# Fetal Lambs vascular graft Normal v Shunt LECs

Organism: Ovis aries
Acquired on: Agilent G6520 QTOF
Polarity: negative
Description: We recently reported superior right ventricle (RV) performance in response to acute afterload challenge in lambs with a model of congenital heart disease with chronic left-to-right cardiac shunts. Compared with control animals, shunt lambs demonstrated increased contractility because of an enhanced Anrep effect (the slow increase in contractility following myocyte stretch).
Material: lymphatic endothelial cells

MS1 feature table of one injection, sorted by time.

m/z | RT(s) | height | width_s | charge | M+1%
533.808 | 1585 | 1.1e3 | 24 | - | -
519.848 | 1585 | 9.3e2 | 15 | - | -
210.919 | 1585 | 8.3e2 | 18 | - | -
408.862 | 1586 | 1.5e3 | 19 | - | -
252.907 | 1586 | 1.2e3 | 11 | - | -
439.872 | 1586 | 1.0e3 | 10 | - | -
422.845 | 1586 | 9.1e2 | 10 | - | -
1176.227 | 1586 | 8.6e2 | 11 | - | -
254.953 | 1586 | 8.6e2 | 10 | - | -
186.973 | 1587 | 1.6e3 | 7 | - | -
434.869 | 1587 | 1.0e3 | 6 | - | -
691.979 | 1587 | 9.7e2 | 29 | - | -
264.037 | 1587 | 9.4e2 | 7 | - | -
533.814 | 1587 | 9.2e2 | 10 | - | -
256.237 | 1587 | 9.1e2 | 10 | - | -
199.171 | 1587 | 7.8e2 | 12 | - | -
477.838 | 1588 | 9.8e2 | 31 | - | -
276.946 | 1589 | 1.6e3 | 121 | - | -
458.827 | 1589 | 1.3e3 | 15 | - | -
415.870 | 1589 | 1.1e3 | 27 | - | -
455.835 | 1589 | 1.0e3 | 17 | - | -
280.237 | 1589 | 9.1e2 | 20 | - | -
396.217 | 1589 | 8.9e2 | 30 | - | -
780.027 | 1590 | 1.5e3 | 158 | - | -
500.846 | 1590 | 1.4e3 | 18 | - | -
170.834 | 1590 | 1.2e3 | 6 | - | -
285.047 | 1590 | 8.1e2 | 13 | - | -
227.203 | 1592 | 8.2e2 | 7 | - | -
311.900 | 1593 | 1.1e3 | 35 | - | -
416.805 | 1593 | 1.1e3 | 22 | - | -
594.773 | 1593 | 9.4e2 | 13 | - | -
172.830 | 1593 | 8.0e2 | 55 | - | -
275.883 | 1594 | 8.0e2 | 23 | - | -
358.878 | 1595 | 1.4e3 | 30 | - | -
192.888 | 1595 | 1.4e3 | 16 | - | -
371.867 | 1595 | 9.7e2 | 25 | - | -
312.899 | 1596 | 1.1e3 | 35 | - | -
168.962 | 1596 | 9.2e2 | 17 | - | -
260.920 | 1596 | 8.8e2 | 9 | - | -
354.854 | 1597 | 1.4e3 | 33 | - | -
318.895 | 1597 | 1.0e3 | 9 | - | -
473.268 | 1597 | 9.0e2 | 18 | - | -
205.012 | 1597 | 8.9e2 | 6 | - | -
417.252 | 1597 | 7.9e2 | 8 | - | -
430.836 | 1598 | 1.3e3 | 32 | - | -
173.077 | 1598 | 9.8e2 | 73 | - | -
209.004 | 1599 | 9.8e2 | 6 | - | -
251.017 | 1599 | 9.7e2 | 23 | - | -
496.876 | 1599 | 9.1e2 | 16 | - | -
439.868 | 1599 | 8.9e2 | 13 | - | -
280.939 | 1599 | 8.6e2 | 5 | - | -
134.973 | 1600 | 9.4e2 | 20 | - | -
155.060 | 1600 | 7.7e2 | 59 | - | -
275.219 | 1601 | 1.1e3 | 16 | - | -
408.858 | 1602 | 1.5e3 | 18 | - | -
458.831 | 1602 | 9.9e2 | 11 | - | -
413.846 | 1602 | 8.4e2 | 6 | - | -
434.870 | 1603 | 9.5e2 | 28 | - | -
209.006 | 1604 | 9.9e2 | 18 | - | -
174.060 | 1604 | 9.5e2 | 18 | - | -
205.017 | 1604 | 9.2e2 | 10 | - | -
325.184 | 1604 | 8.7e2 | 32 | - | -
372.870 | 1605 | 1.2e3 | 27 | - | -
312.982 | 1605 | 1.1e3 | 16 | 1 | 29
285.048 | 1605 | 1.0e3 | 17 | - | -
137.937 | 1606 | 1.1e3 | 32 | - | -
312.986 | 1606 | 1.1e3 | 26 | 1 | 29
253.023 | 1607 | 1.3e3 | 35 | - | -
264.031 | 1607 | 9.2e2 | 15 | - | -
207.137 | 1607 | 8.4e2 | 9 | - | -
459.303 | 1608 | 1.1e3 | 14 | - | -
315.252 | 1608 | 9.3e2 | 15 | - | -
429.250 | 1608 | 7.8e2 | 6 | - | -
256.896 | 1609 | 1.2e3 | 39 | - | -
447.274 | 1609 | 1.2e3 | 31 | - | -
218.924 | 1609 | 8.5e2 | 8 | - | -
280.981 | 1610 | 1.5e3 | 9 | - | -
275.221 | 1610 | 1.3e3 | 25 | - | -
440.859 | 1611 | 1.3e3 | 26 | - | -
98.952 | 1611 | 1.1e3 | 44 | - | -
249.152 | 1611 | 8.3e2 | 10 | - | -
438.856 | 1612 | 1.5e3 | 41 | - | -
171.138 | 1612 | 1.5e3 | 31 | - | -
416.268 | 1612 | 1.3e3 | 42 | - | -
390.253 | 1612 | 1.3e3 | 43 | - | -
394.973 | 1612 | 1.1e3 | 11 | - | -
435.282 | 1612 | 1.0e3 | 29 | - | -
210.928 | 1612 | 9.6e2 | 10 | - | -
406.863 | 1612 | 9.5e2 | 52 | - | -
444.969 | 1613 | 1.4e3 | 7 | - | -
494.957 | 1613 | 1.1e3 | 10 | - | -
233.041 | 1613 | 1.1e3 | 44 | - | -
201.114 | 1613 | 7.9e2 | 25 | - | -
430.970 | 1614 | 1.2e3 | 7 | - | -
285.043 | 1614 | 1.0e3 | 22 | - | -
236.176 | 1614 | 8.4e2 | 22 | - | -
449.289 | 1615 | 1.3e3 | 36 | - | -
473.276 | 1615 | 1.1e3 | 14 | - | -
459.299 | 1615 | 1.1e3 | 39 | - | -
462.898 | 1615 | 9.4e2 | 33 | - | -
581.365 | 1616 | 1.6e3 | 20 | - | -
250.018 | 1616 | 9.0e2 | 13 | - | -
644.958 | 1616 | 8.0e2 | 9 | - | -
177.040 | 1617 | 1.1e3 | 62 | - | -
256.899 | 1617 | 1.1e3 | 15 | - | -
241.216 | 1617 | 9.3e2 | 6 | - | -
243.967 | 1617 | 9.2e2 | 24 | - | -
807.991 | 1618 | 1.1e3 | 38 | - | -
161.005 | 1618 | 9.8e2 | 29 | - | -
116.997 | 1618 | 8.6e2 | 27 | - | -
517.088 | 1619 | 1.3e3 | 11 | - | -
607.381 | 1619 | 1.0e3 | 39 | - | -
241.218 | 1620 | 9.1e2 | 29 | - | -
259.921 | 1620 | 8.5e2 | 26 | - | -
122.966 | 1620 | 8.0e2 | 10 | - | -
297.152 | 1621 | 1.3e3 | 21 | - | -
485.132 | 1621 | 9.9e2 | 14 | - | -
284.266 | 1622 | 1.5e3 | 9 | - | -
115.074 | 1623 | 9.5e2 | 9 | - | -
380.968 | 1623 | 8.2e2 | 9 | - | -
280.235 | 1623 | 8.1e2 | 13 | - | -
249.156 | 1624 | 1.0e3 | 19 | - | -
218.927 | 1625 | 8.5e2 | 14 | - | -
284.270 | 1626 | 1.4e3 | 12 | - | -
168.964 | 1626 | 9.2e2 | 23 | - | -
1161.970 | 1626 | 8.6e2 | 19 | - | -
293.891 | 1627 | 1.3e3 | 46 | - | -
440.853 | 1627 | 1.1e3 | 20 | - | -
253.024 | 1628 | 1.1e3 | 21 | - | -
252.900 | 1628 | 1.1e3 | 17 | - | -
330.981 | 1628 | 9.8e2 | 7 | - | -
174.059 | 1628 | 9.3e2 | 38 | - | -
494.951 | 1628 | 8.3e2 | 5 | - | -
410.859 | 1629 | 1.2e3 | 12 | - | -
416.808 | 1629 | 8.5e2 | 40 | - | -
257.923 | 1629 | 8.4e2 | 13 | - | -
552.820 | 1630 | 8.4e2 | 7 | - | -
985.001 | 1631 | 7.7e2 | 4 | - | -
443.257 | 1632 | 8.6e2 | 62 | - | -
247.053 | 1632 | 8.4e2 | 17 | - | -
122.031 | 1633 | 8.0e2 | 28 | - | -
1031.024 | 1633 | 7.9e2 | 21 | - | -
444.963 | 1633 | 7.9e2 | 6 | - | -
305.222 | 1633 | 7.7e2 | 5 | - | -
330.979 | 1634 | 8.2e2 | 15 | - | -
209.004 | 1635 | 9.3e2 | 27 | - | -
280.239 | 1635 | 8.2e2 | 7 | - | -
430.835 | 1636 | 8.9e2 | 54 | - | -
337.897 | 1637 | 1.4e3 | 28 | - | -
115.077 | 1637 | 1.1e3 | 35 | - | -
581.368 | 1637 | 1.0e3 | 17 | 1 | 51
304.989 | 1637 | 9.2e2 | 13 | - | -
410.851 | 1638 | 1.4e3 | 29 | - | -
485.268 | 1638 | 7.7e2 | 11 | - | -
196.889 | 1639 | 1.2e3 | 19 | - | -
218.922 | 1639 | 1.1e3 | 31 | - | -
170.833 | 1639 | 1.0e3 | 56 | - | -
278.946 | 1639 | 9.4e2 | 11 | - | -
257.921 | 1639 | 7.8e2 | 17 | - | -
535.805 | 1640 | 9.8e2 | 25 | - | -
490.799 | 1640 | 9.0e2 | 23 | - | -
288.910 | 1641 | 9.7e2 | 81 | - | -
222.026 | 1642 | 1.2e3 | 66 | - | -
462.899 | 1642 | 8.5e2 | 16 | - | -
210.929 | 1643 | 1.0e3 | 9 | - | -
364.892 | 1643 | 8.9e2 | 20 | - | -
807.996 | 1644 | 1.1e3 | 12 | - | -
280.983 | 1644 | 1.1e3 | 5 | - | -
390.250 | 1644 | 9.2e2 | 12 | - | -
323.013 | 1644 | 8.3e2 | 24 | - | -
402.975 | 1644 | 7.9e2 | 16 | - | -
436.863 | 1645 | 1.3e3 | 11 | - | -
302.988 | 1645 | 1.3e3 | 31 | - | -
414.853 | 1646 | 1.5e3 | 11 | 1 | 31
438.853 | 1646 | 1.2e3 | 10 | - | -
223.022 | 1646 | 1.2e3 | 50 | - | -
1176.232 | 1646 | 1.1e3 | 140 | - | -
297.151 | 1646 | 9.2e2 | 13 | - | -
552.820 | 1646 | 8.7e2 | 17 | - | -
342.959 | 1646 | 8.7e2 | 31 | - | -
473.846 | 1647 | 1.1e3 | 29 | - | -
214.913 | 1647 | 8.9e2 | 43 | - | -
304.985 | 1648 | 8.2e2 | 6 | - | -
398.862 | 1649 | 1.4e3 | 25 | - | -
691.975 | 1650 | 1.2e3 | 82 | - | -
434.879 | 1650 | 8.5e2 | 9 | - | -
470.883 | 1650 | 8.4e2 | 14 | - | -
436.858 | 1651 | 1.3e3 | 14 | - | -
883.000 | 1651 | 8.8e2 | 34 | - | -
264.033 | 1651 | 8.1e2 | 8 | - | -
330.984 | 1651 | 7.8e2 | 23 | - | -
994.031 | 1654 | 9.4e2 | 85 | - | -
249.155 | 1654 | 8.2e2 | 7 | - | -
177.040 | 1655 | 1.1e3 | 10 | - | -
222.027 | 1655 | 9.4e2 | 44 | - | -
408.862 | 1656 | 1.4e3 | 123 | - | -
535.808 | 1656 | 1.2e3 | 30 | - | -
115.077 | 1656 | 1.2e3 | 16 | - | -
161.006 | 1656 | 7.9e2 | 17 | - | -
280.236 | 1658 | 1.0e3 | 25 | - | -
243.968 | 1658 | 1.0e3 | 51 | - | -
807.988 | 1658 | 9.9e2 | 8 | - | -
969.005 | 1658 | 9.5e2 | 42 | - | -
297.152 | 1658 | 8.8e2 | 17 | - | -
233.042 | 1659 | 1.1e3 | 10 | - | -
256.896 | 1659 | 8.5e2 | 21 | - | -
305.216 | 1660 | 1.3e3 | 41 | - | -
252.903 | 1660 | 1.3e3 | 69 | - | -
436.865 | 1660 | 1.2e3 | 11 | - | -
473.852 | 1660 | 9.6e2 | 7 | - | -
241.973 | 1660 | 7.9e2 | 45 | - | -
241.216 | 1660 | 7.9e2 | 31 | - | -
302.992 | 1661 | 1.3e3 | 18 | - | -
170.831 | 1661 | 9.1e2 | 20 | - | -
264.036 | 1661 | 9.0e2 | 9 | - | -
218.924 | 1663 | 9.5e2 | 9 | - | -
416.269 | 1663 | 8.3e2 | 24 | - | -
220.921 | 1663 | 7.8e2 | 6 | - | -
350.845 | 1663 | 7.8e2 | 16 | - | -
395.868 | 1664 | 1.4e3 | 35 | - | -
186.972 | 1664 | 1.3e3 | 17 | - | -
122.968 | 1664 | 8.4e2 | 76 | - | -
482.946 | 1664 | 7.8e2 | 16 | - | -
337.898 | 1665 | 1.4e3 | 48 | - | -
304.984 | 1665 | 1.1e3 | 16 | - | -
552.815 | 1665 | 8.7e2 | 29 | - | -
116.072 | 1666 | 1.3e3 | 41 | - | -
402.979 | 1666 | 1.0e3 | 23 | - | -
536.807 | 1666 | 8.6e2 | 29 | - | -
196.881 | 1668 | 1.6e3 | 9 | - | -
295.224 | 1668 | 9.9e2 | 5 | - | -
267.149 | 1668 | 9.5e2 | 15 | - | -
462.899 | 1668 | 7.9e2 | 11 | - | -
855.981 | 1668 | 7.8e2 | 29 | - | -
274.878 | 1669 | 8.3e2 | 8 | - | -
264.032 | 1669 | 8.1e2 | 20 | - | -
247.055 | 1669 | 8.1e2 | 19 | - | -
342.956 | 1670 | 1.1e3 | 12 | - | -
210.931 | 1670 | 9.7e2 | 47 | - | -
293.181 | 1671 | 1.5e3 | 44 | - | -
216.925 | 1671 | 1.3e3 | 44 | - | -
272.884 | 1671 | 8.8e2 | 18 | - | -
436.860 | 1672 | 1.4e3 | 76 | - | -
494.942 | 1672 | 9.0e2 | 11 | - | -
267.145 | 1673 | 8.5e2 | 14 | - | -
440.855 | 1674 | 1.2e3 | 15 | - | -
201.114 | 1674 | 1.0e3 | 40 | - | -
278.947 | 1675 | 1.4e3 | 8 | - | -
280.237 | 1675 | 9.8e2 | 22 | - | -
277.204 | 1675 | 8.2e2 | 13 | - | -
429.244 | 1676 | 8.3e2 | 20 | - | -
196.884 | 1677 | 1.4e3 | 13 | - | -
234.923 | 1677 | 9.1e2 | 6 | - | -
439.118 | 1678 | 1.2e3 | 13 | - | -
233.046 | 1679 | 1.3e3 | 23 | - | -
218.926 | 1679 | 9.3e2 | 27 | - | -
165.019 | 1680 | 1.2e3 | 5 | - | -
280.233 | 1680 | 1.0e3 | 16 | - | -
439.111 | 1680 | 9.4e2 | 10 | - | -
161.006 | 1680 | 8.9e2 | 14 | - | -
445.183 | 1681 | 1.1e3 | 19 | - | -
434.877 | 1681 | 9.7e2 | 31 | - | -
323.012 | 1681 | 8.7e2 | 15 | - | -
305.218 | 1682 | 1.4e3 | 14 | - | -
174.959 | 1682 | 1.3e3 | 9 | - | -
216.923 | 1682 | 1.2e3 | 18 | - | -
338.896 | 1682 | 9.8e2 | 45 | - | -
117.000 | 1682 | 9.1e2 | 15 | - | -
406.861 | 1682 | 8.3e2 | 9 | - | -
396.217 | 1683 | 9.3e2 | 34 | - | -
1031.019 | 1683 | 7.9e2 | 23 | - | -
342.963 | 1683 | 7.9e2 | 7 | - | -
186.970 | 1684 | 1.1e3 | 20 | - | -
116.072 | 1684 | 1.0e3 | 35 | - | -
304.989 | 1684 | 1.0e3 | 17 | - | -
535.806 | 1684 | 8.8e2 | 9 | - | -
402.978 | 1684 | 8.5e2 | 7 | - | -
807.990 | 1685 | 1.1e3 | 111 | - | -
165.015 | 1686 | 1.4e3 | 26 | - | -
535.812 | 1686 | 1.3e3 | 11 | - | -
196.881 | 1686 | 1.2e3 | 9 | - | -
285.099 | 1686 | 1.1e3 | 24 | - | -
241.215 | 1686 | 8.4e2 | 6 | - | -
247.053 | 1686 | 8.3e2 | 10 | - | -
297.242 | 1686 | 8.2e2 | 17 | - | -
129.092 | 1687 | 1.1e3 | 35 | - | -
208.070 | 1688 | 1.3e3 | 98 | - | -
410.848 | 1688 | 1.3e3 | 8 | - | -
177.039 | 1688 | 1.0e3 | 29 | - | -
115.076 | 1689 | 1.4e3 | 36 | - | -
291.199 | 1689 | 1.2e3 | 81 | - | -
473.850 | 1689 | 1.0e3 | 7 | - | -
410.855 | 1690 | 1.5e3 | 94 | - | -
174.955 | 1690 | 1.3e3 | 21 | - | -
473.846 | 1691 | 1.3e3 | 81 | - | -
439.110 | 1691 | 1.2e3 | 7 | - | -
500.872 | 1691 | 8.5e2 | 7 | - | -
174.059 | 1691 | 8.2e2 | 87 | - | -
220.924 | 1692 | 9.1e2 | 52 | - | -
305.216 | 1693 | 1.2e3 | 11 | - | -
337.900 | 1693 | 1.2e3 | 5 | - | -
440.859 | 1693 | 1.2e3 | 32 | - | -
297.154 | 1693 | 9.9e2 | 22 | - | -
396.219 | 1693 | 9.3e2 | 13 | - | -
1031.015 | 1693 | 8.0e2 | 38 | - | -
544.961 | 1694 | 8.6e2 | 16 | - | -
304.988 | 1695 | 1.1e3 | 6 | - | -
234.921 | 1695 | 1.0e3 | 25 | - | -
1008.030 | 1695 | 7.9e2 | 39 | - | -
293.185 | 1696 | 1.2e3 | 5 | - | -
339.198 | 1696 | 1.2e3 | 58 | - | -
330.982 | 1696 | 8.7e2 | 57 | - | -
416.806 | 1696 | 8.6e2 | 18 | - | -
535.807 | 1697 | 8.7e2 | 51 | - | -
256.897 | 1698 | 1.3e3 | 53 | - | -
243.966 | 1698 | 1.0e3 | 15 | - | -
445.192 | 1698 | 9.0e2 | 9 | - | -
337.897 | 1699 | 1.1e3 | 63 | - | -
460.900 | 1699 | 9.5e2 | 9 | - | -
323.010 | 1699 | 9.3e2 | 27 | - | -
473.250 | 1699 | 8.9e2 | 13 | - | -
293.180 | 1700 | 1.2e3 | 10 | - | -
222.030 | 1700 | 1.2e3 | 10 | - | -
434.873 | 1700 | 8.7e2 | 9 | - | -
234.923 | 1701 | 9.7e2 | 32 | - | -
433.297 | 1701 | 9.2e2 | 9 | - | -
438.858 | 1702 | 1.5e3 | 68 | - | -
395.866 | 1702 | 1.2e3 | 11 | - | -
161.002 | 1702 | 8.6e2 | 28 | - | -
439.115 | 1704 | 1.1e3 | 37 | - | -
335.901 | 1704 | 1.1e3 | 58 | - | -
402.976 | 1704 | 9.2e2 | 33 | - | -
338.892 | 1704 | 8.7e2 | 17 | - | -
441.233 | 1704 | 8.4e2 | 9 | - | -
177.038 | 1705 | 1.1e3 | 20 | - | -
267.144 | 1705 | 8.7e2 | 9 | - | -
969.008 | 1705 | 7.8e2 | 6 | - | -
174.957 | 1706 | 1.4e3 | 23 | - | -
354.850 | 1706 | 8.0e2 | 26 | - | -
223.024 | 1707 | 1.1e3 | 58 | - | -
171.102 | 1707 | 1.0e3 | 65 | - | -
443.252 | 1707 | 9.6e2 | 26 | - | -
439.108 | 1707 | 9.4e2 | 8 | - | -
218.923 | 1708 | 1.2e3 | 31 | - | -
222.026 | 1708 | 1.1e3 | 46 | - | -
280.977 | 1708 | 1.0e3 | 13 | - | -
297.150 | 1708 | 9.6e2 | 13 | - | -
430.837 | 1709 | 7.8e2 | 8 | - | -
338.898 | 1710 | 1.0e3 | 12 | - | -
1008.022 | 1711 | 1.1e3 | 14 | - | -
201.113 | 1711 | 9.6e2 | 36 | - | -
176.927 | 1711 | 8.8e2 | 22 | - | -
272.881 | 1711 | 8.6e2 | 5 | - | -
882.999 | 1712 | 8.6e2 | 16 | - | -
1186.149 | 1712 | 8.5e2 | 206 | - | -
498.877 | 1712 | 8.5e2 | 35 | - | -
115.077 | 1713 | 1.3e3 | 32 | - | -
276.950 | 1713 | 1.3e3 | 8 | - | -
285.098 | 1713 | 9.7e2 | 8 | - | -
247.053 | 1713 | 9.4e2 | 21 | - | -
484.939 | 1713 | 8.3e2 | 20 | - | -
395.871 | 1714 | 1.3e3 | 7 | - | -
280.235 | 1715 | 1.2e3 | 20 | - | -
161.004 | 1715 | 9.6e2 | 53 | - | -
342.959 | 1715 | 8.1e2 | 9 | - | -
433.290 | 1716 | 1.2e3 | 20 | - | -
208.071 | 1716 | 1.1e3 | 15 | - | -
984.993 | 1716 | 1.0e3 | 94 | - | -
293.890 | 1716 | 9.3e2 | 22 | - | -
267.147 | 1717 | 7.8e2 | 59 | - | -
116.070 | 1718 | 9.1e2 | 17 | - | -
1161.971 | 1718 | 8.1e2 | 211 | - | -
196.878 | 1719 | 1.4e3 | 16 | - | -
243.970 | 1719 | 1.2e3 | 9 | - | -
210.928 | 1719 | 8.8e2 | 17 | - | -
280.239 | 1720 | 8.2e2 | 7 | - | -
233.044 | 1721 | 1.4e3 | 36 | - | -
165.010 | 1721 | 9.8e2 | 14 | - | -
177.043 | 1721 | 9.7e2 | 12 | - | -
288.904 | 1721 | 8.4e2 | 8 | - | -
476.839 | 1722 | 1.2e3 | 50 | - | -
285.100 | 1722 | 9.3e2 | 9 | - | -
138.019 | 1722 | 8.1e2 | 24 | - | -
312.174 | 1723 | 8.2e2 | 18 | - | -
291.200 | 1724 | 1.5e3 | 24 | - | -
908.050 | 1724 | 1.2e3 | 19 | - | -
395.864 | 1724 | 1.1e3 | 19 | - | -
293.185 | 1725 | 1.3e3 | 12 | - | -
156.948 | 1725 | 1.1e3 | 42 | - | -
129.089 | 1725 | 8.9e2 | 10 | - | -
203.010 | 1726 | 9.7e2 | 9 | - | -
968.991 | 1726 | 8.9e2 | 6 | - | -
338.893 | 1726 | 8.8e2 | 24 | - | -
201.115 | 1727 | 1.1e3 | 9 | - | -
177.039 | 1727 | 9.6e2 | 10 | - | -
434.875 | 1727 | 8.8e2 | 5 | - | -
430.968 | 1727 | 7.9e2 | 10 | - | -
440.854 | 1728 | 1.2e3 | 35 | - | -
186.972 | 1728 | 9.9e2 | 54 | - | -
396.219 | 1728 | 8.9e2 | 21 | - | -
